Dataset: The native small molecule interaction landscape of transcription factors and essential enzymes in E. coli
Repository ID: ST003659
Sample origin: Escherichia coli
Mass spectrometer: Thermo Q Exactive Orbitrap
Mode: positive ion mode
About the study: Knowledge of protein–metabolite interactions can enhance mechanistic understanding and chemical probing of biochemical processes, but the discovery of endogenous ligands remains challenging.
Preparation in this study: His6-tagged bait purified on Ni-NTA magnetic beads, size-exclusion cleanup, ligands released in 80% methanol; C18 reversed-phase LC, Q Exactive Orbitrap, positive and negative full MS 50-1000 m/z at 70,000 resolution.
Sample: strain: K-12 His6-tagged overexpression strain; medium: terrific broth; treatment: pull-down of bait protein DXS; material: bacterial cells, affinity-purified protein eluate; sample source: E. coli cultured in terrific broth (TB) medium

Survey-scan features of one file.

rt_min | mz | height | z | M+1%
1.06 | 301.125 | 8.4e5 | - | -
1.06 | 541.978 | 7.8e5 | - | -
1.06 | 445.872 | 7.2e5 | - | -
1.06 | 500.879 | 7.2e5 | - | -
1.06 | 303.140 | 6.5e5 | - | -
1.06 | 319.903 | 6.3e5 | - | -
1.06 | 405.880 | 6.2e5 | - | -
1.06 | 169.949 | 5.7e5 | - | -
1.06 | 519.997 | 4.9e5 | - | -
1.06 | 418.218 | 4.3e5 | - | -
1.06 | 118.156 | 4.1e5 | - | -
1.06 | 478.897 | 4.1e5 | - | -
1.06 | 616.851 | 4.1e5 | - | -
1.06 | 193.952 | 4.0e5 | - | -
1.06 | 687.960 | 3.4e5 | - | -
1.06 | 1243.703 | 3.3e5 | - | -
1.06 | 354.048 | 2.8e5 | - | -
1.06 | 307.114 | 2.4e5 | - | -
1.06 | 229.104 | 2.4e5 | - | -
1.06 | 634.812 | 2.0e5 | - | -
1.06 | 1107.870 | 1.9e5 | - | -
1.06 | 179.065 | 1.8e5 | - | -
1.08 | 326.053 | 6.4e5 | - | -
1.08 | 181.023 | 4.2e5 | - | -
1.08 | 581.997 | 4.1e5 | - | -
1.08 | 400.902 | 4.0e5 | - | -
1.08 | 233.944 | 3.3e5 | - | -
1.08 | 668.844 | 3.3e5 | - | -
1.08 | 128.992 | 3.2e5 | - | -
1.08 | 291.119 | 3.1e5 | - | -
1.08 | 855.924 | 2.7e5 | - | -
1.08 | 647.942 | 2.2e5 | - | -
1.08 | 138.089 | 2.2e5 | - | -
1.10 | 235.237 | 3.5e8 | 1 | 13
1.10 | 140.104 | 1.7e7 | 1 | 8
1.10 | 464.882 | 7.0e6 | 1 | 7
1.10 | 380.899 | 5.6e6 | 1 | 6
1.10 | 526.882 | 5.2e6 | 1 | 9
1.10 | 420.866 | 4.6e6 | 1 | 5
1.10 | 800.810 | 3.5e6 | 1 | 12
